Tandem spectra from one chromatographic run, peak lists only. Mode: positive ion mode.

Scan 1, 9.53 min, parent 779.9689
strong (>30%): 699.4851 698.9874 698.4851 696.5120
medium (5-30%): 778.4301 778.0310 777.6670 777.5225 777.4674 777.4231 776.6946 774.6317 732.5772 716.9750 714.7993 712.8392 700.5142 699.9952 699.0836 698.7104 698.1833 697.5107 697.0148 696.0063 631.8060 614.6530 507.3885 443.8061 381.9497 339.2533 337.1009 292.2190 244.1395 173.1526 126.0891 108.0809

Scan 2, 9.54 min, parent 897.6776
strong (>30%): 897.6747 698.9923 698.4823 173.1510 115.1122
medium (5-30%): 896.1324 895.7988 895.3223 876.5288 830.7819 822.9439 815.5518 782.9586 777.4442 769.9894 699.4830 580.3596 554.3998 445.3246 369.2612 365.1238 320.2323 290.2372 284.1891 243.9435 233.1748 186.1221 185.1307 175.1309 158.1185 133.0358 117.0899

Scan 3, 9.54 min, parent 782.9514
strong (>30%): 699.9902 698.9900 698.4855
medium (5-30%): 780.9051 780.5977 780.2286 779.5369 779.0526 778.3480 754.6086 751.3898 741.4789 706.9688 701.5081 700.4859 699.4909 698.7094 698.6674 698.0264 697.7007 658.4720 653.4309 552.5289 504.3471 482.0336 463.3566 417.0861 371.2428 360.8510 335.8849 293.2118 270.2376 208.7924 175.1307 141.1640 117.0916

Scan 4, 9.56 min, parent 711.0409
strong (>30%): 708.5502 708.0471 707.5452
medium (5-30%): 709.0471 707.9557 701.0497 699.5450 365.1388 231.1920 173.1533 115.1095
weak (<5%): 708.9258 707.7917 699.0331

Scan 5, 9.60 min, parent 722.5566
strong (>30%): 722.5516
medium (5-30%): 719.8669 717.5963 716.6273 714.8614 714.0334 693.0289 680.8926 599.2570 581.6482 462.8129 438.3295 417.9226 411.8482 389.2612 385.7623 365.1335 311.8836 307.7507 307.2556 302.1852 298.7389 294.2952 233.1742 175.1312 174.1557 173.1521 159.1421 118.0956 116.1112 115.1110 115.0710 107.9695

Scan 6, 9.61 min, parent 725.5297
strong (>30%): 725.5293 723.5555 723.0533 722.5475
medium (5-30%): 722.3074 722.0023 719.1310 715.5473 715.0347 714.5338 714.0341 705.5035 405.3163 388.2694 386.8721 369.2494 362.9044 349.8921 337.1050 330.2425 324.9456 282.2750 278.7221 270.7148 249.8946 231.1954 224.1767 173.1522 145.1195 117.0925 115.1099 115.0731 97.0605

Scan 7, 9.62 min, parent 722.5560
strong (>30%): 722.5517
medium (5-30%): 720.2112 714.5321 714.0368 233.1701 173.1500 115.1107
weak (<5%): 720.5228 719.8751 719.5287 717.2878 716.5173 716.1913 714.7980 704.8661 675.5651 659.5027 630.4363 496.3376 487.3297 429.2827 405.3060 327.0996 298.7408 243.1832 208.9303 185.1306 117.0911 101.0939

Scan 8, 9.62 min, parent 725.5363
strong (>30%): 725.5292 723.5514 723.0533 722.5504 173.1526
medium (5-30%): 717.0273 714.0392 706.5140 680.4728 371.2427 269.7126 233.1739 231.1950 180.1466 174.1561 117.0909 115.1101
weak (<5%): 722.4461 715.3616 714.5410 698.4822 685.4424 243.1770

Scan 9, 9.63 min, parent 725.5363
strong (>30%): 725.5303 723.5565 723.0541 722.5524
medium (5-30%): 173.1513 115.1127
weak (<5%): 714.5352 233.1760 117.0894

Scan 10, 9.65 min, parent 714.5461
strong (>30%): 714.5395
medium (5-30%): 688.0200 597.9400 570.4548 530.9158 443.8424 415.3170 389.2384 385.8040 385.3001 377.1919 367.2890 366.2838 358.2841 357.2838 339.7404 336.7646 328.2579 307.2527 301.2188 298.7373 289.2345 270.7218 270.2213 261.7106 250.2046 244.9384 233.1756 231.1927 223.1008 188.9839 175.1328 173.1515 117.0899 115.1331 115.1127

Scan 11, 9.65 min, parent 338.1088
strong (>30%): 338.1070
medium (5-30%): 319.2834 251.0940 224.1444 214.8692 185.0497 151.0910

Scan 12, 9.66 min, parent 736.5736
strong (>30%): 736.5673 733.5239
medium (5-30%): 735.0221 734.5148 734.1987 733.7775 733.4221 733.0248 732.7277 730.5873 728.0615 723.3131 719.5137 701.6036 699.4935 693.4542 572.8458 521.4027 495.8202 495.7228 475.0927 365.1318 283.2652 282.9507 269.9406 255.2221 253.0763 243.9282 226.9511 174.1639 141.0579 123.9417 117.0912 115.1139 107.9673 103.0783

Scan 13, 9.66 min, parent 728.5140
strong (>30%): 726.0320 725.5339 725.0297
medium (5-30%): 728.5115 726.5334 717.0178 173.1512

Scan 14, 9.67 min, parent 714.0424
strong (>30%): 714.0364 173.1525
medium (5-30%): 711.0140 657.4832 481.8551 472.8505 443.8378 417.2936 414.8241 405.8030 405.3102 386.3060 371.2394 356.7813 347.2721 336.7712 328.2612 327.7596 307.7373 302.2065 300.2292 298.7365 289.2361 270.2203 269.7167 249.2072 241.1967 233.1742 231.1928 215.1623 214.1527 174.1561 117.0884 116.1143 115.1086 101.0976

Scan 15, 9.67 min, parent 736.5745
strong (>30%): 736.5710 733.5290
medium (5-30%): 734.7418 734.6124 734.5154 734.0206 733.0172 732.7383 732.6401 731.2806 728.5752 682.2382 677.4120 673.6398 611.4283 556.3307 554.8593 309.2004 289.2357 233.1660 223.1305 175.1283 173.1521 117.0906 115.1114 107.9631

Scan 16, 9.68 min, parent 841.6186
strong (>30%): 841.6152 839.6387 839.1382 838.6362
medium (5-30%): 839.8041 838.9153 831.7573 830.6089 830.1436 812.4725 801.2736 727.5035 707.4665 601.4308 587.3789 525.3506 480.3965 432.2783 365.1298 331.2555 323.1638 269.7250 233.1711 232.1824 231.1921 214.1551 176.1320 175.1312 174.1570 173.1523 173.1185 117.0948 115.1113 115.0712 107.9652 101.0996

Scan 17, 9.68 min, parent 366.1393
strong (>30%): 366.1349
medium (5-30%): 319.2853 283.0912 209.1145 184.8848 166.0815 151.0983

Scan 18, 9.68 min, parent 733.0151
strong (>30%): 733.0157 729.5636 729.5143 729.0062
medium (5-30%): 730.6775 730.5281 730.0787 730.0140 728.9008 728.5139 697.5176 688.8702 608.3792 567.8649 501.3293 376.0046 337.0980 253.2092 233.1683 218.9244 175.1334 174.1586 173.1552 118.0958 117.0898 115.1099

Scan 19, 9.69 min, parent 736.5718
strong (>30%): 736.5671
medium (5-30%): 734.5167 734.0215 733.5180 733.0134 117.0870 115.1098
weak (<5%): 735.0195 734.1964 729.0476 728.5506 728.0588 724.9972 715.0795 670.9684 646.4561 327.0060 298.7356 297.1638 289.2353 280.1746 231.1882 179.1419 175.1298 173.1484 161.1326 141.1096 125.0973 107.9629 101.0994 99.0786

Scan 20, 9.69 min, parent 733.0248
strong (>30%): 731.5206 730.0305 729.5050 729.0160 728.4935 728.0396 328.2116 191.1214 173.1517 117.0909
medium (5-30%): 729.6245 714.5328 550.6328 487.4261 446.2530 399.1613 365.1329 339.1025 338.2244 338.1074 291.2254 291.1556 175.1279 174.9543 147.0058

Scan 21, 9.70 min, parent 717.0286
strong (>30%): 714.5372 714.0379 173.1509 115.1099
medium (5-30%): 715.1097 715.0391 714.9254 543.3904 539.9248 485.3389 405.3164 396.9281 386.3044 359.2600 357.2906 349.2521 347.2807 330.2361 327.7583 309.2227 303.1295 299.2374 298.7361 289.2347 272.1957 270.7229 270.2166 269.7833 269.7173 241.1936 233.1694 231.1913 175.1325 174.1558 117.0890

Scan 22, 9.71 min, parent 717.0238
strong (>30%): 717.0225 715.0435 714.5377 714.0369 269.7169 173.1524 115.1102
medium (5-30%): 713.9444 446.3038 414.8188 388.2698 367.2666 366.2895 356.7861 347.2823 330.7365 327.7609 301.7168 301.2169 299.2400 298.7384 291.2138 289.2372 272.1952 270.2184 251.1843 243.1762 241.1969 233.1736 232.1966 231.1957 175.1311 174.1534 157.1213 117.0883 101.0925

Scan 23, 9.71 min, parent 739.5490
strong (>30%): 739.5425 737.5702 737.0699 736.5662
medium (5-30%): 737.4802 736.4906 735.9949 173.1532 117.0905 115.1113
weak (<5%): 737.7786 736.9990 735.4974 728.5488 714.5380 231.1965

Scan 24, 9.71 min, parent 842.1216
strong (>30%): 842.1155 840.1406 839.6393 839.1399 838.6376
medium (5-30%): 839.9044 839.2850 839.0662 838.8761 838.2773 831.1060 830.6160 826.8613 796.5621 795.5352 758.0042 729.0076 728.0135 727.5020 726.7922 476.3498 357.7759 337.8518 328.2695 291.2152 289.2321 270.2311 269.7183 233.1745 231.1957 203.1628 174.1545 173.1528 139.9125 117.0922 115.1108

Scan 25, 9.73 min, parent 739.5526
strong (>30%): 739.5468 737.5701 737.0682 736.5677
medium (5-30%): 736.9931 736.5005 735.9946 735.4906 728.5511 173.1541 115.1115
weak (<5%): 737.4896 735.5817 117.0900

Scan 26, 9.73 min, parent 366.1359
strong (>30%): 366.1380
medium (5-30%): 364.1860 347.3162 243.1027 211.0999 150.1368 133.0931 129.9888

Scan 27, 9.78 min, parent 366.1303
strong (>30%): 363.7116 331.1861 244.1030 243.0966 239.0278 214.9591 151.0956 129.9828

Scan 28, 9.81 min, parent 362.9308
strong (>30%): 163.0738 158.9639 133.0862 105.0345
medium (5-30%): 361.1909 360.1186 344.1516 323.1455 294.9384 264.8813 208.9158 192.9388 179.1020 164.0769 107.9633

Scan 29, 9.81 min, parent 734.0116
strong (>30%): 734.0190 731.5343 730.5450 173.1523
medium (5-30%): 730.0112 728.5643 725.9076 671.5867 663.4604 642.9477 429.2859 358.3738 337.0992 309.1930 234.9024 233.1749 175.1348 174.1531 133.0862 117.0888 115.1103 115.0732 99.0766

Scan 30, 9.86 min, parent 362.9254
strong (>30%): 338.1221 291.8074 252.8641 192.9426 182.8895 163.0731 158.9660 107.9647 107.0395
medium (5-30%): 226.9512 164.0768

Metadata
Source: Homo sapiens
MS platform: maXis
Preparation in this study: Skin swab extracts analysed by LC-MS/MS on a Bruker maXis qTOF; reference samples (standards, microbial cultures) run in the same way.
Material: skin swab
Data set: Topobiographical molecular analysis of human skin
